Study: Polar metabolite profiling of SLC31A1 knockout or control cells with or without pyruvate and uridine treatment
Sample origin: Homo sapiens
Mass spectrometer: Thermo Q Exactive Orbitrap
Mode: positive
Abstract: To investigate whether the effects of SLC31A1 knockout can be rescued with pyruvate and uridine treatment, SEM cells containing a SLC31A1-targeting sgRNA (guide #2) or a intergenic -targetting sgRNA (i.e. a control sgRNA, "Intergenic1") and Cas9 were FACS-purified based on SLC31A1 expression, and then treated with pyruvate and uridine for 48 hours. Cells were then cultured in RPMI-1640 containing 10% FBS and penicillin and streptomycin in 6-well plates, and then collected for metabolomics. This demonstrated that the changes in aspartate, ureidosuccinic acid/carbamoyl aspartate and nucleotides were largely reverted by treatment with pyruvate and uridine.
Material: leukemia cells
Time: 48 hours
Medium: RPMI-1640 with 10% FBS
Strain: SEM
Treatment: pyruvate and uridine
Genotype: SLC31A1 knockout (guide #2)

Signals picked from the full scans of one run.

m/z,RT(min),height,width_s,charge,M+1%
317.085,10.53,4.4e4,14,-,-
343.065,10.53,4.2e4,30,-,-
143.082,10.53,3.9e4,24,-,-
318.092,10.56,3.7e5,14,1,12
289.054,10.56,2.0e5,30,-,-
259.045,10.56,1.6e5,27,-,-
431.078,10.56,1.3e5,38,-,-
424.107,10.56,1.3e5,84,-,-
389.069,10.56,1.1e5,55,-,-
88.112,10.56,8.5e4,110,-,-
405.112,10.56,8.4e4,71,-,-
363.032,10.56,7.2e4,15,-,-
377.070,10.56,6.5e4,96,-,-
354.102,10.56,6.1e4,62,-,-
362.069,10.56,6.1e4,14,-,-
399.102,10.56,6.0e4,9,-,-
412.096,10.56,4.9e4,15,-,-
346.056,10.56,4.7e4,8,-,-
598.141,10.56,4.4e4,9,-,-
376.084,10.56,4.1e4,11,-,-
360.092,10.56,4.1e4,24,-,-
304.066,10.58,3.9e5,21,-,-
339.102,10.58,3.7e5,41,-,-
261.072,10.58,3.0e5,14,-,-
426.123,10.58,2.2e5,80,-,-
305.049,10.58,2.1e5,26,-,-
274.056,10.58,2.0e5,26,-,-
447.067,10.58,1.8e5,11,-,-
312.092,10.58,1.6e5,45,-,-
252.993,10.58,1.4e5,18,-,-
301.053,10.58,1.3e5,14,-,-
200.056,10.58,1.2e5,18,-,-
245.065,10.58,1.2e5,74,-,-
271.044,10.58,1.1e5,30,-,-
182.045,10.58,1.0e5,24,-,-
383.117,10.58,9.5e4,36,-,-
171.005,10.58,9.3e4,9,-,-
449.103,10.58,8.4e4,32,-,-
286.055,10.58,7.7e4,30,-,-
228.050,10.58,7.3e4,21,-,-
